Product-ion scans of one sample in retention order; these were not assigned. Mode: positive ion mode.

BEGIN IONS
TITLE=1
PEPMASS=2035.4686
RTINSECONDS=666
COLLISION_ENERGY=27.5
146.982 66
161.286 17
184.074 30
603.549 29
625.521 88
626.524 54
749.518 81
750.519 63
808.592 100
809.593 80
END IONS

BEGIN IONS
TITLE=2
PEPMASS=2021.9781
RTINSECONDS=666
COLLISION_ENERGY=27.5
146.982 45
184.073 72
625.521 89
626.524 39
749.516 74
750.516 29
808.585 100
809.592 38
893.668 23
1148.370 23
END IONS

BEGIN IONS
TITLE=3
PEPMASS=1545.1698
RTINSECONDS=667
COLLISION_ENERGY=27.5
184.074 100
188.806 3
707.787 5
764.544 4
766.832 4
1008.491 5
1516.555 6
END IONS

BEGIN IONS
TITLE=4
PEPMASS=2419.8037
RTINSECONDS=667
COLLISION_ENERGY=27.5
184.073 100
625.522 91
626.522 58
649.520 86
749.513 83
750.518 44
808.581 60
809.581 45
833.586 58
1397.283 55
END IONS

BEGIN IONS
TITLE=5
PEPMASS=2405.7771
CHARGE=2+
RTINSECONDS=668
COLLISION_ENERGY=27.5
625.519 54
626.524 18
649.514 27
749.509 56
750.519 24
773.516 20
808.585 100
809.593 42
832.579 35
833.597 18
END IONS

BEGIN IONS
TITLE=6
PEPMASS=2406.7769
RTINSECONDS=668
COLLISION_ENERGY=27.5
184.074 96
603.538 25
625.520 100
626.523 54
649.523 44
650.529 36
749.517 46
750.518 39
808.579 68
809.587 55
END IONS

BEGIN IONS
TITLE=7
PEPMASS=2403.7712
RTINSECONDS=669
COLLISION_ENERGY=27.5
184.074 100
395.938 35
511.386 37
530.063 44
625.523 74
628.975 40
682.822 37
749.519 62
1532.203 46
1640.980 48
END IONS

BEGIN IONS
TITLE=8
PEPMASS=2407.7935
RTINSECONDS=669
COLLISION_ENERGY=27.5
184.074 100
198.089 21
625.520 54
626.523 36
749.517 33
808.590 29
809.599 15
810.606 22
1206.338 18
1682.773 19
END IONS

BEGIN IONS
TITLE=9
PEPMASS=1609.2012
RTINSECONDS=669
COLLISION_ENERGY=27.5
119.268 7
144.225 6
146.983 11
181.056 7
184.074 100
239.719 10
265.555 9
333.948 10
435.339 12
809.612 13
END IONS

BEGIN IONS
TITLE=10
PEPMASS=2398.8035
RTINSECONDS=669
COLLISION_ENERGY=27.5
166.644 17
184.073 100
223.477 17
507.261 44
566.449 29
848.813 26
996.019 31
2032.179 30
END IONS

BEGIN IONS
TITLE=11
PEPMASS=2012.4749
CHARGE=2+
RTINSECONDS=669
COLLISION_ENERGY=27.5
507.412 48
625.522 85
626.524 49
649.518 53
749.515 59
808.588 100
1379.522 55
2461.274 53
2545.702 51
2630.233 51
END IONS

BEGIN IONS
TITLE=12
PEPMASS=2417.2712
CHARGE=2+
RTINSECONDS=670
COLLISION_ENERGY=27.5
469.479 55
2619.697 100
END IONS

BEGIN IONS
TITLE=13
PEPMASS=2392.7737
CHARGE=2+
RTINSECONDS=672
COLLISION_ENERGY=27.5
603.538 12
625.517 52
626.524 18
649.522 18
749.508 49
750.515 12
808.584 100
809.583 26
832.588 14
1594.182 9
END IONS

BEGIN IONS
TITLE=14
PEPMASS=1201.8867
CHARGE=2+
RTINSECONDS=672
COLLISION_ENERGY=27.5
465.238 7
603.536 24
604.544 6
625.520 100
626.525 28
749.513 65
750.508 27
808.585 78
809.591 27
1720.700 5
END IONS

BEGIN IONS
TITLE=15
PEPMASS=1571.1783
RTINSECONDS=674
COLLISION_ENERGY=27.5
125.000 3
184.074 100
198.089 2
786.603 4
END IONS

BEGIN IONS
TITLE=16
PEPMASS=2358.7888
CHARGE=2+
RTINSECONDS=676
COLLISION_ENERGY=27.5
524.376 1
625.514 1
786.603 100
787.605 20
800.617 6
969.668 1
1572.202 28
1573.192 12
1574.184 2
2561.282 1
END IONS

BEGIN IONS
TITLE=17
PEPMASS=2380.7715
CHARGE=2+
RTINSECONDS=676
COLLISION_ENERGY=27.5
603.537 11
625.519 55
626.522 12
749.512 54
750.514 14
800.621 4
808.585 100
809.589 26
1594.178 11
1595.176 6
END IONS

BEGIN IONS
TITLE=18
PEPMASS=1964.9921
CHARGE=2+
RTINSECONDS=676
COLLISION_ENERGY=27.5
524.372 2
786.603 100
787.607 34
787.754 1
788.609 4
800.614 4
1572.203 19
1573.200 15
1574.204 4
3740.894 1
END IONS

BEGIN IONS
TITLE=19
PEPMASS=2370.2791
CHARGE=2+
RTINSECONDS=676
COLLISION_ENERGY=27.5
625.518 45
626.520 14
749.511 49
750.514 16
786.603 41
787.606 14
808.585 100
809.589 38
1594.189 12
1595.186 10
END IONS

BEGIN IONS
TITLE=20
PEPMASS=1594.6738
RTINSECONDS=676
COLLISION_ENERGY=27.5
146.982 49
198.090 7
465.238 6
603.537 28
625.518 100
626.521 12
749.511 50
750.514 7
808.585 46
809.589 8
END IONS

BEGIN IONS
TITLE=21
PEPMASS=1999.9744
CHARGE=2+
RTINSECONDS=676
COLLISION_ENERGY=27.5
603.535 19
625.518 75
626.521 16
649.520 21
749.512 65
750.512 17
773.503 16
808.585 100
809.588 30
832.583 22
END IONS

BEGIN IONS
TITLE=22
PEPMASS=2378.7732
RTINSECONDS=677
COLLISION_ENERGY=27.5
184.074 100
198.089 26
502.330 32
506.362 27
603.536 18
625.518 28
749.510 23
806.083 13
808.589 29
1198.883 20
END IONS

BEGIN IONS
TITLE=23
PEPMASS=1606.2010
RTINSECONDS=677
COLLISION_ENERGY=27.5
146.982 8
184.074 100
185.077 8
581.973 6
625.520 11
649.520 6
700.299 7
749.513 10
808.598 10
1104.132 6
END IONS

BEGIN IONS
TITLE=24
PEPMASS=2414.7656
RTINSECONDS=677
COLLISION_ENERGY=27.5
184.073 34
603.536 31
625.520 100
626.524 44
738.510 23
749.515 99
750.513 23
808.586 87
809.595 25
1644.586 25
END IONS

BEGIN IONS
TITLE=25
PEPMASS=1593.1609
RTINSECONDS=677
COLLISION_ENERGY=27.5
146.982 57
184.074 87
198.090 36
502.335 30
506.365 32
603.536 38
625.514 100
749.517 68
808.584 38
1017.808 29
END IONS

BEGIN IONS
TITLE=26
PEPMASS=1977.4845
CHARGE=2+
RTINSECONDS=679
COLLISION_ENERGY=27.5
603.536 14
625.518 63
626.522 24
749.513 57
750.515 22
786.603 43
787.606 18
808.585 100
809.589 41
810.591 9
END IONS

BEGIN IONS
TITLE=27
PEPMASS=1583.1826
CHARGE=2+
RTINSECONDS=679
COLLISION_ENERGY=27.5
502.330 16
603.535 21
625.518 78
626.520 15
749.513 65
750.516 15
786.602 43
787.607 10
808.585 100
809.586 21
END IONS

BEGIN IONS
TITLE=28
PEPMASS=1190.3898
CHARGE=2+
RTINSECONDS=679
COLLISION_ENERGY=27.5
184.074 100
502.335 5
603.536 5
625.519 24
626.526 8
749.507 16
750.517 7
786.605 11
808.584 22
809.588 9
END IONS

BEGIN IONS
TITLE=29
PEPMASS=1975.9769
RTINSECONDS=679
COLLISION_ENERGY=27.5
146.982 15
184.074 100
198.089 5
603.540 9
625.520 37
626.523 4
749.513 21
786.604 9
808.588 27
809.591 6
END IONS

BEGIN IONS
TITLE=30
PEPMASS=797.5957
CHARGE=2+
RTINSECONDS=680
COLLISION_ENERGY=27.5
125.000 4
184.074 100
185.078 14
330.178 2
350.261 3
484.004 3
502.334 3
516.060 3
717.339 3
1192.146 4
END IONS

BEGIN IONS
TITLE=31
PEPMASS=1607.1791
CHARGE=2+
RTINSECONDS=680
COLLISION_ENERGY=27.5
603.540 21
625.520 85
626.525 24
649.521 29
749.511 54
750.517 24
773.504 16
808.585 100
809.590 40
832.583 33
END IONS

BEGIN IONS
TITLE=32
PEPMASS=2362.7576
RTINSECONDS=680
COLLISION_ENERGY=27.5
184.074 100
185.077 10
625.518 21
626.522 10
749.513 15
750.516 6
786.601 6
787.607 6
808.585 19
809.592 11
END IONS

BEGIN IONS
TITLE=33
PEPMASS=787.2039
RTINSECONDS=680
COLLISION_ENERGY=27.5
60.081 1
86.097 4
91.953 2
125.000 1
184.074 100
185.078 2
END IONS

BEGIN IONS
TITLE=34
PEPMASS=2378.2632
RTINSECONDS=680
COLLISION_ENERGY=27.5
184.074 100
198.090 12
502.333 18
506.362 16
603.540 15
625.516 34
626.525 19
749.517 29
808.586 29
809.594 20
END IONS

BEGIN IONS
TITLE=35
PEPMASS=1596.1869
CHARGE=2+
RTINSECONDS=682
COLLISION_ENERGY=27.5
625.519 90
626.522 90
627.526 32
749.512 65
750.515 69
751.518 29
786.604 30
808.585 84
809.589 100
810.596 71
END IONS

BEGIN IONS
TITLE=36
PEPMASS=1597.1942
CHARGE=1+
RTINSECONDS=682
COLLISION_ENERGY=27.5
146.982 11
184.074 100
185.077 6
625.518 11
626.522 10
627.526 5
749.513 4
750.515 5
808.585 5
809.590 4
END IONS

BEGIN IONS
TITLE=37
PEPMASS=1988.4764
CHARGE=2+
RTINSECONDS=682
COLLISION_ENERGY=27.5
603.537 15
625.518 71
626.522 28
749.512 59
750.515 23
808.585 100
809.588 43
810.592 7
1594.182 6
1595.171 5
END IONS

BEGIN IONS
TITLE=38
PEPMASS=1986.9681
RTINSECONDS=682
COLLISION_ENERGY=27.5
146.982 42
184.074 12
198.090 11
603.536 29
625.518 100
626.522 12
749.511 64
750.520 10
808.584 74
809.587 10
END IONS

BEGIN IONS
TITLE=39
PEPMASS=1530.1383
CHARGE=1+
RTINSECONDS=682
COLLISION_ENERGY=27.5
106.883 3
184.074 100
302.087 3
644.724 3
647.916 3
685.554 4
1221.978 3
END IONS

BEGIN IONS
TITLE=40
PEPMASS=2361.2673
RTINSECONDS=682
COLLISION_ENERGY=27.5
184.074 100
185.077 7
198.090 4
625.520 12
626.520 7
749.516 12
786.604 6
787.606 6
808.587 14
809.594 5
END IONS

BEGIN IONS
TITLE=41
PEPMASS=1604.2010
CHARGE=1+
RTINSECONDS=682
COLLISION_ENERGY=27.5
146.982 9
184.074 100
372.517 4
444.607 4
617.106 4
625.523 9
749.515 5
881.636 4
1189.384 5
1426.695 5
END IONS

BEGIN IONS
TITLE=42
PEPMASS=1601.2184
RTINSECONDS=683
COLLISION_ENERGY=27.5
146.982 7
184.074 100
185.077 10
186.079 5
198.090 5
492.584 4
502.332 6
625.520 8
650.526 5
861.621 5
END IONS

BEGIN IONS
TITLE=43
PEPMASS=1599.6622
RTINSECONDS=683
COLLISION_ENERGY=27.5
125.000 3
146.982 5
184.074 100
185.078 11
186.079 4
502.335 2
625.519 6
626.523 4
749.520 3
750.518 2
END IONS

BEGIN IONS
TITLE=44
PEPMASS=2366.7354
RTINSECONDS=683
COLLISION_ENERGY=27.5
184.074 100
370.496 12
603.538 18
625.520 58
626.526 27
686.548 11
749.512 32
750.521 13
808.589 40
809.579 16
END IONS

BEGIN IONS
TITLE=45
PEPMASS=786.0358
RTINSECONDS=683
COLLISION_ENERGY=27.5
86.097 4
125.000 1
184.074 100
END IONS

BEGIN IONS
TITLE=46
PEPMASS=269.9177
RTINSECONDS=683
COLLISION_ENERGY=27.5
54.351 67
57.177 74
75.912 84
93.224 73
118.254 70
135.596 84
182.222 100
261.940 83
END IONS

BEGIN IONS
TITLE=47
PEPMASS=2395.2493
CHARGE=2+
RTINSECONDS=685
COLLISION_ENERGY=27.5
603.538 13
625.519 68
626.523 28
649.519 15
749.512 66
750.515 19
808.586 100
809.590 43
810.593 8
832.592 13
END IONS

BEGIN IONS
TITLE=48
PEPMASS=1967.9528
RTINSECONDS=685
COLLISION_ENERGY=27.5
146.982 9
184.074 100
603.540 6
625.520 21
626.526 8
749.512 11
750.513 4
786.611 5
808.586 15
809.599 5
END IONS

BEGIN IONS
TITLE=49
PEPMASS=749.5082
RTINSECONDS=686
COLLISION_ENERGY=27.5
91.951 34
146.982 100
184.074 100
185.078 13
351.695 9
369.426 9
603.535 12
625.517 17
END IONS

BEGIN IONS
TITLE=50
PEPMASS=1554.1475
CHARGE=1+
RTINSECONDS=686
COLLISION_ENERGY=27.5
125.000 3
184.074 100
786.602 5
END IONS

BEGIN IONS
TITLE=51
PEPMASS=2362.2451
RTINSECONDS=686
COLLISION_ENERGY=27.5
184.074 100
198.089 5
318.554 6
333.324 6
546.600 7
603.542 11
625.524 44
749.515 22
808.587 43
809.594 9
END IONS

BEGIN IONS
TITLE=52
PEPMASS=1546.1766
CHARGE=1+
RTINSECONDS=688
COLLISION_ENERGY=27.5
184.074 100
185.077 3
399.310 4
625.514 3
715.666 3
759.358 3
760.592 4
786.613 3
1095.392 3
1436.108 3
END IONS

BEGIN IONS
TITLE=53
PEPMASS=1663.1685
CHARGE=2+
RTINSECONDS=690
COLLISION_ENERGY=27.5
603.541 18
625.519 64
626.521 30
749.512 58
750.516 31
808.585 100
809.585 54
809.719 5
1072.694 5
1595.171 10
END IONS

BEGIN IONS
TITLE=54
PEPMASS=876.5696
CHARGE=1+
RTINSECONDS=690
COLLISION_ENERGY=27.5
86.097 39
91.953 4
95.086 3
146.982 100
465.238 4
469.268 3
603.536 24
625.518 88
749.512 38
808.584 24
END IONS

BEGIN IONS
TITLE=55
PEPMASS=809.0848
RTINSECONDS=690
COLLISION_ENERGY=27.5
86.097 31
95.086 4
109.102 4
146.982 100
184.074 10
603.538 16
604.536 4
625.518 38
626.526 6
749.513 7
END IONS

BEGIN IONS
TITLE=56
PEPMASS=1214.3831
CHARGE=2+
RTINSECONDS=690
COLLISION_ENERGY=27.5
625.519 100
626.523 55
649.516 61
650.520 30
749.508 42
750.517 36
773.511 27
808.585 76
809.592 45
832.587 24
END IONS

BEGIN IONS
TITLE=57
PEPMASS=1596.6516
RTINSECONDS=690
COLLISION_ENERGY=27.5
146.982 27
184.074 100
625.518 30
626.522 29
627.525 11
749.512 13
750.515 16
808.586 11
809.588 14
810.595 9
END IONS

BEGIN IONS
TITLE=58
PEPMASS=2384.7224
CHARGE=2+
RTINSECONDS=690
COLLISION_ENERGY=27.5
625.520 67
626.521 25
749.508 61
750.517 28
808.583 100
809.585 46
810.594 14
812.539 12
1253.572 12
2957.440 14
END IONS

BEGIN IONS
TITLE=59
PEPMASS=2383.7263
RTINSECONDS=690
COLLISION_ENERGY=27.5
184.073 49
603.538 27
620.615 17
625.514 100
626.524 42
749.514 46
750.522 19
808.582 81
809.591 39
1748.236 19
END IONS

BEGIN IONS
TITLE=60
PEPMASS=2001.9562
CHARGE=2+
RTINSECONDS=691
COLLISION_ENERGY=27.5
603.528 12
625.518 65
626.527 30
749.518 56
750.519 27
751.519 12
808.586 100
809.592 32
2665.168 11
2834.752 13
END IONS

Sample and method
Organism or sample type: Mus musculus
MS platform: Thermo Q Exactive Orbitrap
Study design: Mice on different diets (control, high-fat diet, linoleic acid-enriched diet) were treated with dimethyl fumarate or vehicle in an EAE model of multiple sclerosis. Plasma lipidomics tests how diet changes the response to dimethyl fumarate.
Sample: material: blood plasma; treatment: dimethyl fumarate; medium: high-fat diet; chromatography: Reversed phase; Thermo Acclaim C30 (150 x 2.1mm,3um); sample source: Plasma
Data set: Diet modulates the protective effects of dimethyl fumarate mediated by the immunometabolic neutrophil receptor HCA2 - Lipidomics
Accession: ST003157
